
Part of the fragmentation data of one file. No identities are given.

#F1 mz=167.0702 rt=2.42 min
top, over 70%: 84.9597 | mid, 10 to 30%: 102.9702

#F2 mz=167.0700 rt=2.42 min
top, over 70%: 84.9597 | mid, 10 to 30%: 167.0700 | low, up to 10%: 102.9702, 125.9862, 143.9966

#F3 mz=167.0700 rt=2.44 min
top, over 70%: 84.9597 | mid, 10 to 30%: 167.0699 | low, up to 10%: 102.9703, 125.9863, 143.9963, 125.0597

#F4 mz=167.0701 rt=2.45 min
top, over 70%: 84.9597 | low, up to 10%: 102.9703

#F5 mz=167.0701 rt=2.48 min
top, over 70%: 84.9597 | mid, 10 to 30%: 167.0699 | low, up to 10%: 102.9704, 125.9861, 143.9967

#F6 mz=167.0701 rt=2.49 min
top, over 70%: 84.9597 | low, up to 10%: 102.9702

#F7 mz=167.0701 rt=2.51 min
top, over 70%: 84.9597 | mid, 10 to 30%: 167.0702, 125.9861 | low, up to 10%: 102.9702, 143.9962, 125.0599

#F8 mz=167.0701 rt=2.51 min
top, over 70%: 84.9597 | mid, 10 to 30%: 102.9703 | low, up to 10%: 167.0701, 125.9864

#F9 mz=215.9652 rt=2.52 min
top, over 70%: 201.9496, 142.9958 | high, 30 to 70%: 215.9653, 160.0221 | mid, 10 to 30%: 173.9547, 95.0491 | low, up to 10%: 105.0445, 53.0389, 57.0701, 142.0032, 112.0390, 77.0387, 183.9386

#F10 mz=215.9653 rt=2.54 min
top, over 70%: 201.9495, 142.9957 | high, 30 to 70%: 160.0220, 215.9653 | mid, 10 to 30%: 173.9547, 95.0489, 105.0446 | low, up to 10%: 53.0389, 57.0701, 112.0391, 142.0035, 77.0388, 72.0809, 159.0297

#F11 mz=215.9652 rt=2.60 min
top, over 70%: 173.9547 | high, 30 to 70%: 95.0491, 105.0447, 53.0389, 112.0392 | mid, 10 to 30%: 201.9494, 142.9958, 77.0385 | low, up to 10%: 155.9439, 57.0700, 51.0233, 106.0478, 96.0524

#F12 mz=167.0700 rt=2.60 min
top, over 70%: 84.9597 | mid, 10 to 30%: 102.9702

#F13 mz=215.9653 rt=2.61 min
top, over 70%: 142.9958, 201.9495 | high, 30 to 70%: 173.9547, 95.0491, 105.0446 | mid, 10 to 30%: 53.0389, 160.0222, 112.0391, 215.9658, 57.0701 | low, up to 10%: 77.0386, 142.0038, 201.9707, 192.9771, 72.0810, 183.9371

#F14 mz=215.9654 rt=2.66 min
top, over 70%: 173.9547, 95.0491 | high, 30 to 70%: 105.0447, 53.0389, 112.0393 | mid, 10 to 30%: 201.9498, 77.0387, 142.9960, 155.9449 | low, up to 10%: 96.0524, 51.0233, 81.0335

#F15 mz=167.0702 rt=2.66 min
top, over 70%: 84.9597 | low, up to 10%: 102.9702, 167.0701, 125.9862, 143.9968

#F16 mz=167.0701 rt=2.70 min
top, over 70%: 84.9597 | low, up to 10%: 102.9703, 167.0699, 125.9863

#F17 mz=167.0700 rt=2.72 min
top, over 70%: 84.9597 | low, up to 10%: 102.9702, 125.9864, 167.0701

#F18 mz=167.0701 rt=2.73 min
top, over 70%: 84.9597 | low, up to 10%: 102.9703

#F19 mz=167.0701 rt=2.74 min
top, over 70%: 84.9597 | low, up to 10%: 102.9702, 167.0692, 125.9863

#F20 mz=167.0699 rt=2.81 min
top, over 70%: 84.9597 | mid, 10 to 30%: 102.9702

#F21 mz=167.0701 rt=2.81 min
top, over 70%: 84.9597 | low, up to 10%: 125.9861, 102.9701, 167.0700, 143.9962

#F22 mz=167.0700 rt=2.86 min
top, over 70%: 84.9597 | low, up to 10%: 102.9703

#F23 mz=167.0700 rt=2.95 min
top, over 70%: 84.9597 | low, up to 10%: 102.9702, 125.9860

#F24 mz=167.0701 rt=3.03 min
top, over 70%: 84.9597 | mid, 10 to 30%: 102.9701 | low, up to 10%: 125.9863

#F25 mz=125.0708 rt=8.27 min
top, over 70%: 84.0444 | high, 30 to 70%: 125.0708

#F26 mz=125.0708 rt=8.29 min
top, over 70%: 125.0708 | high, 30 to 70%: 84.0444

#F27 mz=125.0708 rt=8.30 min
top, over 70%: 84.0444 | high, 30 to 70%: 125.0708

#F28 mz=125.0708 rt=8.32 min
top, over 70%: 84.0444 | high, 30 to 70%: 125.0709 | low, up to 10%: 109.9308, 85.9917, 53.0462
